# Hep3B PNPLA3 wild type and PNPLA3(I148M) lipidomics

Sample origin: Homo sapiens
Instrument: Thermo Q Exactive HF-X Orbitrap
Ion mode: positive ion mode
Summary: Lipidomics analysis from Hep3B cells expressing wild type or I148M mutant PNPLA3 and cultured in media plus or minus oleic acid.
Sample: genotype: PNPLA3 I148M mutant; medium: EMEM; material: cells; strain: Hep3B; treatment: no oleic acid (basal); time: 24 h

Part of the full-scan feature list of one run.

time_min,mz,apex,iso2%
1.12,365.3159,1.1e6,-
1.12,412.7484,9.7e5,-
1.12,417.6952,9.5e5,-
1.12,214.4611,9.1e5,-
1.12,873.4507,8.0e5,-
1.12,297.1329,7.3e5,-
1.12,731.3387,7.1e5,-
1.12,318.1907,6.9e5,-
1.12,338.1957,6.9e5,-
1.12,457.3962,6.7e5,-
1.12,429.6224,6.2e5,-
1.12,463.1686,6.1e5,-
1.14,504.2759,1.1e6,-
1.14,476.2449,8.0e5,-
1.15,446.2531,4.4e6,-
1.15,867.3703,2.1e6,29
1.15,851.3968,2.0e6,19
1.15,432.2729,9.1e5,-
1.15,483.2486,6.7e5,-
1.15,208.0393,5.7e5,-
1.16,225.1959,4.4e6,-
1.16,455.1655,2.1e6,-
1.16,415.2440,1.3e6,-
1.16,397.2004,1.2e6,-
1.16,502.2794,7.0e5,-
1.18,473.2638,1.5e6,-
1.18,751.3078,1.1e6,-
1.18,459.2183,9.6e5,-
1.20,315.1217,1.1e6,-
1.21,274.2738,4.0e6,-
1.21,332.1488,2.7e6,-
1.21,360.1799,2.0e6,-
1.21,331.2487,1.7e6,-
1.21,353.0781,8.8e5,-
1.23,313.3209,4.5e6,2
1.23,288.2893,3.3e6,-
1.23,343.2951,2.1e6,-
1.23,230.1902,1.0e6,-
1.23,240.2320,8.5e5,-
1.28,301.2847,6.1e5,-
1.29,272.2582,7.8e5,-
1.39,306.2636,4.5e6,2
1.40,230.2477,2.1e6,-
1.40,785.6507,6.3e5,-
1.43,254.2476,6.1e5,-
1.48,388.2114,5.1e6,4
1.48,360.1802,3.7e6,4
1.48,381.1095,1.2e6,8
1.48,387.1910,9.1e5,-
1.50,288.2530,2.7e6,-
1.50,343.1537,2.6e6,-
1.51,312.2295,6.6e5,-
1.53,280.2632,1.4e6,-
1.53,232.1120,1.2e6,-
1.53,542.3238,9.4e5,8
1.55,298.2738,1.7e6,-
1.56,291.2315,1.0e6,-
1.56,258.2215,8.1e5,-
1.58,267.1718,3.9e6,-
1.61,385.2733,1.1e6,-
1.63,371.3264,6.6e5,-
1.66,378.3210,6.3e5,-
1.67,279.1589,6.8e6,2
1.67,301.1408,5.1e6,2
1.67,324.2166,2.6e6,2
1.67,342.1673,1.3e6,-
1.67,317.1147,1.2e6,-
1.67,579.2923,8.6e5,9
1.67,268.2633,7.6e5,-
1.67,316.3207,7.4e5,-
1.67,286.2738,6.5e5,-
1.67,323.1962,5.7e5,-
1.74,468.3082,6.9e6,4
1.75,732.5462,6.3e5,-
1.79,568.3394,8.6e5,-
1.80,468.3891,9.5e5,-
1.82,512.4155,1.4e6,6
1.82,526.2927,8.1e5,-
1.87,544.3394,2.2e6,7
1.90,452.2767,9.2e5,-
1.91,332.3308,2.7e6,3
1.91,502.2924,2.2e6,6
1.91,520.3396,1.7e6,6
1.91,425.2141,1.6e6,-
1.91,403.2323,9.1e5,-
1.91,448.2900,7.4e5,-
1.96,258.2790,6.2e5,-
2.07,293.2473,7.4e5,-
2.09,482.3241,3.1e6,4
2.09,313.2736,6.5e5,-
2.10,316.2845,9.4e5,-
2.10,570.3555,6.0e5,7
2.13,326.3779,9.9e5,-
2.15,790.5883,6.0e5,-
2.16,746.5619,9.5e5,-
2.16,330.3365,8.4e5,-
2.16,590.3518,8.3e5,11
2.16,545.2929,7.2e5,8
2.18,562.3195,7.6e5,8
2.21,339.2893,1.7e6,-
